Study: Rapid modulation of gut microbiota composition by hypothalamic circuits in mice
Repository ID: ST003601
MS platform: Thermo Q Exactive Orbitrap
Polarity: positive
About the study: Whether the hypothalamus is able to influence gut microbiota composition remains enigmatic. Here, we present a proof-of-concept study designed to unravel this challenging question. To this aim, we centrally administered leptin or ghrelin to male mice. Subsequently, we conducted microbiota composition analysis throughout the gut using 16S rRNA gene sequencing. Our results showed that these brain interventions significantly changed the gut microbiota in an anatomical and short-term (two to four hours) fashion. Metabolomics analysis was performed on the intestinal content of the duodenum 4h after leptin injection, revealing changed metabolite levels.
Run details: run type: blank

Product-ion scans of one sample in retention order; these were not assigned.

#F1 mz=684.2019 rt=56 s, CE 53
73.0468 <25>
91.0576 <100>
92.0049 <31>
114.0733 <34>
152.0477 <20>
170.8426 <21>
212.1959 <21>
222.7547 <21>
225.0449 <20>
334.6653 <25>
684.2021 <62>

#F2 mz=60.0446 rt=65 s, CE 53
60.0447 <59>
60.0811 <100>

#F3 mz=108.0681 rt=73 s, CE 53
69.0778 <96>
76.9813 <89>
93.0577 <100>

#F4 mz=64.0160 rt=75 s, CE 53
52.7503 <52>
53.0027 <52>
58.0336 <59>
58.8398 <53>
60.3767 <52>
62.0309 <52>
64.0185 <100>

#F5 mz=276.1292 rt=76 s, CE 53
63.0175 <71>
92.0026 <14>
95.0623 <14>
122.0716 <16>
136.0880 <22>
138.0165 <12>
138.0490 <19>
138.1034 <19>
152.1201 <12>
180.1140 <49>
209.0728 <11>
218.8927 <12>
247.8921 <12>
247.9769 <10>
276.1296 <100>

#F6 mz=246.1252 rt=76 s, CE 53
59.0494 <28>
92.0044 <27>
120.0816 <17>
135.0749 <15>
155.0498 <100>
170.0734 <62>
188.0849 <49>
228.1866 <16>

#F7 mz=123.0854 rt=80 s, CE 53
78.0340 <16>
80.0497 <13>
95.0607 <23>
95.0691 <8>
96.0447 <7>
96.0751 <8>
123.0855 <100>

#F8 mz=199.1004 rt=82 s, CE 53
60.9821 <14>
81.0465 <17>
109.0734 <37>
110.0812 <84>
141.0591 <28>
152.0917 <95>
155.0745 <39>
157.0899 <36>
180.8667 <18>
180.8908 <21>
184.1583 <22>
199.1000 <100>

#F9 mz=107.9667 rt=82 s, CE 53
51.6137 <71>
53.4361 <82>
57.1860 <99>
59.0794 <94>
59.9184 <91>
61.2219 <100>
78.3849 <92>

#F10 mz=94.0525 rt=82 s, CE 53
52.0186 <100>
92.0032 <85>
94.0524 <62>

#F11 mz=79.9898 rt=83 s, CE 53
53.0027 <82>
61.8386 <85>
66.0659 <99>
76.4509 <87>
76.6256 <97>
78.2752 <100>

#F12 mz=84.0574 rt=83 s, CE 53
56.0499 <100>
77.4773 <60>

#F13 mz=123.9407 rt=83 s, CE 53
96.0808 <100>
113.4569 <72>

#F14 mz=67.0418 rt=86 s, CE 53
54.6606 <93>
59.4422 <100>

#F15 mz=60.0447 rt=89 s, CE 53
50.9729 <2>
60.0447 <100>

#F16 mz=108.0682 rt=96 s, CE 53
82.4176 <100>
85.9182 <93>
99.0933 <93>

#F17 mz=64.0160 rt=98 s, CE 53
50.9126 <33>
51.9950 <32>
52.6220 <36>
52.6516 <35>
53.1038 <34>
53.6159 <34>
53.9569 <32>
55.4837 <37>
55.8918 <38>
56.6352 <40>
56.6803 <41>
56.6860 <39>
56.9554 <37>
57.1399 <46>
57.8423 <34>
59.2508 <35>
59.4884 <38>
60.1515 <35>
60.6053 <34>
61.9096 <36>
62.2717 <41>
64.0183 <100>

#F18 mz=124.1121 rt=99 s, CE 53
62.9156 <38>
124.1121 <100>

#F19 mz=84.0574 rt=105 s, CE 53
50.0168 <82>
50.7764 <100>

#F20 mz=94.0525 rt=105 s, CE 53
52.0186 <100>
89.9953 <73>
94.0529 <83>

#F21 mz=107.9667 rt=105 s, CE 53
56.4383 <82>
59.7427 <77>
67.0419 <79>
82.5236 <100>
92.6506 <99>

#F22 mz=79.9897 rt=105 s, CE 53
63.5113 <100>
73.1723 <81>

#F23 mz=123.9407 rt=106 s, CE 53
66.0215 <42>
92.0036 <100>
96.0806 <44>

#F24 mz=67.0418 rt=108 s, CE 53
54.8923 <95>
59.1624 <100>

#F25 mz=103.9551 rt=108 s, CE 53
58.0655 <59>
60.0811 <87>
61.0491 <35>
91.9995 <68>
92.0054 <100>

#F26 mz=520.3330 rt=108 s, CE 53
53.0345 <9>
70.9804 <9>
89.0596 <20>
92.0016 <16>
195.0274 <16>
302.9588 <12>
503.3047 <27>
520.3329 <100>

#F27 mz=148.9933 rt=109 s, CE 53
63.9110 <66>
92.0005 <100>
92.0053 <84>
98.0133 <72>
109.1240 <68>

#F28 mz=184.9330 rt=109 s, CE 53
66.3101 <67>
92.0037 <87>
93.8076 <100>
116.0694 <90>
117.0102 <90>
123.6851 <90>
133.4509 <93>
150.4458 <86>
169.5321 <81>

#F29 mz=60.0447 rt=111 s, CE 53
54.8903 <5>
55.6196 <5>
60.0448 <100>

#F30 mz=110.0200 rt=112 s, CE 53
67.3526 <79>
67.3694 <82>
80.8557 <84>
92.0006 <100>

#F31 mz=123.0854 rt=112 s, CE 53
78.0343 <13>
95.0608 <33>
123.0856 <100>

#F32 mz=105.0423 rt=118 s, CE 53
64.0160 <100>

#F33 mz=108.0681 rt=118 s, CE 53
54.0511 <72>
54.1173 <80>
58.0952 <75>
60.5906 <73>
86.6803 <82>
93.0436 <100>
99.2797 <95>

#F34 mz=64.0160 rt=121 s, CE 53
51.1971 <93>
61.2595 <100>

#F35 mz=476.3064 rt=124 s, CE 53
87.9036 <9>
89.0597 <29>
168.8679 <10>
459.2773 <49>
476.3075 <100>

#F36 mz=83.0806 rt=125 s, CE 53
55.8937 <96>
59.0407 <91>
77.0557 <100>

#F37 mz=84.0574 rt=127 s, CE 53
69.4200 <100>

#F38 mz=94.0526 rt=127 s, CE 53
52.0186 <100>
80.8110 <86>
90.5489 <86>
94.0525 <81>

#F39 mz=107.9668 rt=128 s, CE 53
56.7209 <100>
58.1065 <79>
59.3729 <84>
61.1496 <82>
73.0817 <71>
103.7054 <96>

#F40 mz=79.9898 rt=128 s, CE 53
55.3451 <86>
57.8427 <86>
58.2530 <83>
68.1429 <100>
70.2884 <98>
77.0102 <86>

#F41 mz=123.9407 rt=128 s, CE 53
83.0604 <61>
91.9994 <47>
96.0808 <100>

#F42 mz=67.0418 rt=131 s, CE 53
50.3642 <77>
54.6145 <82>
64.4909 <100>

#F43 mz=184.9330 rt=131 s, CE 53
50.4572 <20>
53.5576 <20>
80.3497 <21>
92.0047 <100>
112.4287 <25>

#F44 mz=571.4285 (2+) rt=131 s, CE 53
89.0599 <20>
92.0015 <10>
92.9982 <8>
137.8378 <8>
204.8225 <7>
222.8069 <7>
562.9171 <57>
563.4124 <17>
571.4309 <100>
780.0920 <9>
963.2487 <9>
1096.9412 <9>

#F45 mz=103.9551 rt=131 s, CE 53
58.0655 <20>
60.0810 <61>
92.0022 <100>

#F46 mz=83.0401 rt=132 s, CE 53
61.7412 <86>
78.2533 <100>

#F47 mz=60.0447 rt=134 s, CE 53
54.1585 <5>
58.0511 <4>
60.0447 <100>

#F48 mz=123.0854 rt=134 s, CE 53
78.0339 <18>
92.0037 <16>
95.0605 <41>
123.0856 <100>

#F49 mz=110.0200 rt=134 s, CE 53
78.4685 <55>
82.5247 <48>
92.0028 <100>

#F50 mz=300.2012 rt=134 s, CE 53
53.6821 <19>
55.4054 <16>
82.2381 <17>
88.6897 <17>
89.0594 <47>
98.0133 <17>
107.3704 <20>
156.2871 <20>
181.3405 <19>
283.1747 <100>

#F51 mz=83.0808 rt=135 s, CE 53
51.9754 <78>
52.7031 <83>
58.5041 <100>

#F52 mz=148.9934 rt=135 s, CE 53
50.6018 <65>
51.4515 <69>
56.9580 <72>
57.6096 <68>
59.3634 <68>
59.5864 <72>
67.5462 <67>
83.3691 <79>
92.0035 <100>
121.9839 <80>
141.5352 <88>

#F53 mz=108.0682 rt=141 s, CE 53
51.0306 <74>
55.8366 <81>
60.7209 <73>
64.7447 <100>
83.9306 <83>

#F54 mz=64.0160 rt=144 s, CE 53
51.9655 <71>
62.2609 <100>

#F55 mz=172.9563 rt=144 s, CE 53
92.0036 <100>
117.0401 <56>
120.9658 <57>

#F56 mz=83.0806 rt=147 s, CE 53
61.5196 <89>
78.1925 <100>

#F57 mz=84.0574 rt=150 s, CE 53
54.8868 <57>
56.0499 <100>

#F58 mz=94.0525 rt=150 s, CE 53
52.0184 <100>
56.0631 <50>

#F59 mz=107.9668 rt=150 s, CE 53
66.0976 <100>
67.0414 <87>
86.8783 <89>

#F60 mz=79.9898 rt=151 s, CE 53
51.7621 <89>
53.8460 <95>
54.4817 <90>
55.3847 <95>
58.2113 <87>
66.4244 <100>

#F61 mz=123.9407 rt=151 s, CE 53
79.0541 <90>
82.9004 <69>
83.0605 <99>
92.0044 <100>

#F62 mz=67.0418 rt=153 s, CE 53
66.0340 <88>
67.0293 <100>
67.0373 <15>

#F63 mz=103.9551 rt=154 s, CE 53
51.0267 <31>
60.0810 <100>
68.9050 <33>
